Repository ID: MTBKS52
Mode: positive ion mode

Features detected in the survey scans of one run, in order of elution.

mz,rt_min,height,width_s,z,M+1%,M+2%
149.983,12.64,5.4e0,5,-,-,-
108.963,12.65,5.1e0,8,-,-,-
253.901,12.65,3.0e0,6,-,-,-
126.967,12.66,4.1e0,6,-,-,-
468.399,12.67,2.2e1,12,-,-,-
101.508,12.67,1.5e1,4,-,-,-
167.994,12.67,5.1e0,4,-,-,-
151.954,12.67,4.1e0,4,-,-,-
112.093,12.68,6.1e0,4,-,-,-
424.366,12.68,1.0e1,5,-,-,-
565.197,12.68,8.1e0,6,-,-,-
518.355,12.68,3.0e0,4,-,-,-
556.446,12.69,9.1e0,3,-,-,-
100.011,12.70,1.2e1,3,-,-,-
113.514,12.70,5.1e0,4,-,-,-
160.990,12.70,4.1e0,4,-,-,-
101.075,12.71,1.6e1,8,-,-,-
195.996,12.71,7.1e0,4,-,-,-
518.355,12.71,3.0e0,4,-,-,-
113.969,12.72,2.8e1,11,-,-,-
101.011,12.72,7.1e0,7,-,-,-
137.970,12.73,1.1e1,8,-,-,-
427.062,12.73,3.0e0,6,-,-,-
128.955,12.74,1.7e1,10,-,-,-
125.965,12.74,7.1e0,3,-,-,-
338.286,12.75,1.9e1,6,-,-,-
451.379,12.75,8.1e0,3,-,-,-
111.486,12.75,4.1e0,3,-,-,-
425.381,12.75,4.1e0,2,-,-,-
109.025,12.76,6.1e0,5,-,-,-
249.041,12.76,3.0e0,6,-,-,-
101.072,12.77,1.1e1,4,-,-,-
113.518,12.77,7.1e0,3,-,-,-
242.893,12.77,3.0e0,4,-,-,-
156.992,12.78,9.2e0,9,-,-,-
114.015,12.78,7.1e0,4,-,-,-
258.904,12.78,7.1e0,9,-,-,-
143.961,12.79,3.9e1,14,-,-,-
509.293,12.79,2.9e1,3,-,-,-
141.000,12.79,2.0e1,6,-,-,-
243.893,12.80,2.7e1,8,-,-,-
102.027,12.80,8.1e0,5,-,-,-
429.329,12.81,2.9e1,7,-,-,-
239.894,12.81,6.1e0,3,-,-,-
112.519,12.82,2.7e1,9,-,-,-
149.990,12.82,8.5e0,4,-,-,-
110.518,12.83,5.1e0,3,-,-,-
102.098,12.83,3.0e0,3,-,-,-
145.960,12.84,1.8e1,7,-,-,-
101.010,12.84,9.9e0,7,-,-,-
241.894,12.85,2.6e1,6,-,-,-
512.441,12.85,9.1e0,5,-,-,-
244.886,12.85,8.1e0,4,-,-,-
100.962,12.85,7.9e0,5,-,-,-
102.098,12.85,3.0e0,3,-,-,-
100.013,12.86,1.5e1,2,-,-,-
112.967,12.86,8.6e0,7,-,-,-
126.957,12.86,5.1e0,3,-,-,-
273.172,12.86,5.1e0,4,-,-,-
102.031,12.86,3.0e0,6,-,-,-
115.968,12.87,2.7e1,42,-,-,-
114.014,12.89,9.1e0,4,-,-,-
161.981,12.89,8.1e0,4,-,-,-
111.474,12.89,3.0e0,5,-,-,-
335.271,12.90,1.4e1,13,-,-,-
303.695,12.90,5.1e0,6,-,-,-
144.971,12.90,5.1e0,3,-,-,-
471.235,12.90,4.1e0,5,-,-,-
113.521,12.90,3.0e0,5,-,-,-
141.961,12.91,3.2e1,4,-,-,-
100.012,12.93,1.9e1,6,-,-,-
142.991,12.93,1.6e1,6,-,-,-
112.979,12.93,5.2e0,5,-,-,-
457.103,12.93,3.0e0,6,-,-,-
217.900,12.93,3.0e0,4,-,-,-
101.069,12.94,1.0e1,4,-,-,-
256.913,12.94,9.1e0,4,-,-,-
531.284,12.94,9.1e0,7,-,-,-
112.368,12.94,4.1e0,3,-,-,-
109.974,12.94,3.0e0,5,-,-,-
509.291,12.95,1.7e1,5,-,-,-
282.909,12.95,9.0e0,5,-,-,-
110.527,12.95,4.1e0,7,-,-,-
112.085,12.95,3.0e0,5,-,-,-
438.396,12.95,7.1e0,9,-,-,-
153.954,12.95,7.1e0,5,-,-,-
274.855,12.95,6.1e0,5,-,-,-
165.989,12.96,1.8e1,10,-,-,-
149.031,12.96,7.1e0,4,-,-,-
385.306,12.97,1.7e1,5,-,-,-
245.887,12.97,1.3e1,6,-,-,-
102.952,12.97,5.1e0,4,-,-,-
614.511,12.97,5.1e0,4,-,-,-
510.326,12.98,6.2e0,4,-,-,-
113.967,12.99,2.9e1,15,-,-,-
101.509,12.99,8.1e0,8,-,-,-
313.920,13.00,1.2e1,3,-,-,-
158.008,13.00,9.1e0,10,-,-,-
567.226,13.00,3.0e0,4,-,-,-
141.992,13.01,2.6e1,3,-,-,-
182.964,13.01,2.3e1,4,-,-,-
256.928,13.01,1.2e1,4,-,-,-
102.511,13.01,5.1e0,3,-,-,-
141.964,13.02,4.1e1,6,-,-,-
160.977,13.02,6.3e0,2,-,-,-
100.970,13.02,5.3e0,4,-,-,-
179.986,13.02,3.0e0,4,-,-,-
100.016,13.03,1.3e1,5,-,-,-
108.023,13.03,4.1e0,5,-,-,-
101.010,13.04,8.1e0,4,-,-,-
169.981,13.04,4.1e0,4,-,-,-
117.964,13.05,1.6e1,13,-,-,-
658.519,13.05,3.0e0,3,-,-,-
101.074,13.06,2.0e1,14,-,-,-
102.034,13.06,4.1e0,6,-,-,-
128.956,13.06,1.3e1,10,-,-,-
153.127,13.06,3.0e0,5,-,-,-
223.998,13.07,1.5e1,2,-,-,-
101.071,13.07,1.1e1,8,-,-,-
570.466,13.07,7.1e0,4,-,-,-
102.010,13.07,5.1e0,6,-,-,-
172.987,13.08,3.2e0,4,-,-,-
111.975,13.09,4.9e0,6,-,-,-
108.017,13.09,3.0e0,4,-,-,-
575.409,13.10,6.1e0,8,-,-,-
101.013,13.11,1.1e1,5,-,-,-
438.389,13.11,5.1e0,5,-,-,-
112.520,13.12,2.5e1,17,-,-,-
241.892,13.12,2.8e1,7,-,-,-
102.128,13.12,1.0e1,3,-,-,-
158.964,13.13,3.1e1,3,-,-,-
125.972,13.13,1.3e1,10,-,-,-
418.254,13.13,6.1e0,4,-,-,-
151.984,13.14,3.0e0,6,-,-,-
184.988,13.15,4.1e1,8,-,-,-
153.965,13.15,1.1e1,4,-,-,-
113.523,13.15,4.3e0,5,-,-,-
100.954,13.17,7.3e0,7,-,-,-
243.887,13.17,2.6e1,5,-,-,-
114.019,13.18,9.6e0,7,-,-,-
319.286,13.18,5.1e0,4,-,-,-
108.961,13.18,4.1e0,4,-,-,-
531.408,13.20,1.3e1,5,-,-,-
128.959,13.21,1.2e1,3,-,-,-
139.033,13.21,3.0e0,2,-,-,-
182.964,13.22,2.3e1,5,-,-,-
243.892,13.23,2.9e1,7,-,-,-
418.250,13.23,4.1e0,4,-,-,-
165.990,13.23,1.8e1,6,-,-,-
137.967,13.24,1.2e1,5,-,-,-
141.991,13.25,2.4e1,4,-,-,-
256.926,13.25,1.2e1,7,-,-,-
108.964,13.26,6.0e0,3,-,-,-
141.963,13.27,3.7e1,11,-,-,-
491.274,13.27,1.9e1,3,-,-,-
536.185,13.28,1.3e1,6,-,-,-
509.297,13.28,1.4e1,3,-,-,-
443.326,13.28,6.1e0,5,-,-,-
147.958,13.28,4.1e0,4,-,-,-
140.998,13.29,3.8e1,11,-,-,-
143.966,13.29,3.4e1,6,-,-,-
300.981,13.29,1.0e1,3,-,-,-
270.102,13.30,2.7e1,5,-,-,-
223.991,13.30,1.8e1,12,-,-,-
178.996,13.30,1.1e1,3,-,-,-
163.999,13.30,3.0e0,5,-,-,-
144.980,13.31,9.1e0,4,-,-,-
482.404,13.31,8.1e0,3,-,-,-
149.031,13.31,7.1e0,4,-,-,-
155.970,13.31,4.1e0,6,-,-,-
270.105,13.32,2.5e1,11,-,-,-
145.957,13.32,2.2e1,4,-,-,-
138.985,13.32,9.3e0,5,-,-,-
125.968,13.32,6.7e0,6,-,-,-
108.967,13.32,6.1e0,5,-,-,-
302.986,13.34,4.0e1,5,-,-,-
113.018,13.34,2.8e1,28,-,-,-
487.361,13.34,2.0e1,8,-,-,-
290.618,13.34,2.0e1,7,-,-,-
245.887,13.34,1.3e1,6,-,-,-
149.025,13.34,8.1e0,3,-,-,-
112.962,13.34,4.1e0,3,-,-,-
114.016,13.34,7.9e0,2,-,-,-
483.277,13.35,3.8e1,7,-,-,-
154.972,13.35,2.0e1,3,-,-,-
243.895,13.36,2.3e1,6,-,-,-
101.013,13.37,9.1e0,2,-,-,-
102.129,13.37,8.1e0,9,-,-,-
313.929,13.38,1.3e1,2,-,-,-
484.282,13.38,1.2e1,5,-,-,-
101.968,13.38,6.1e0,3,-,-,-
466.270,13.39,3.1e1,3,-,-,-
113.965,13.39,2.4e1,14,-,-,-
142.997,13.39,1.0e1,6,-,-,-
450.411,13.39,3.0e0,3,-,-,-
165.993,13.39,2.1e1,8,-,-,-
144.984,13.39,8.1e0,6,-,-,-
113.016,13.40,3.8e1,9,-,-,-
536.182,13.40,2.2e1,2,-,-,-
417.240,13.40,1.6e1,5,-,-,-
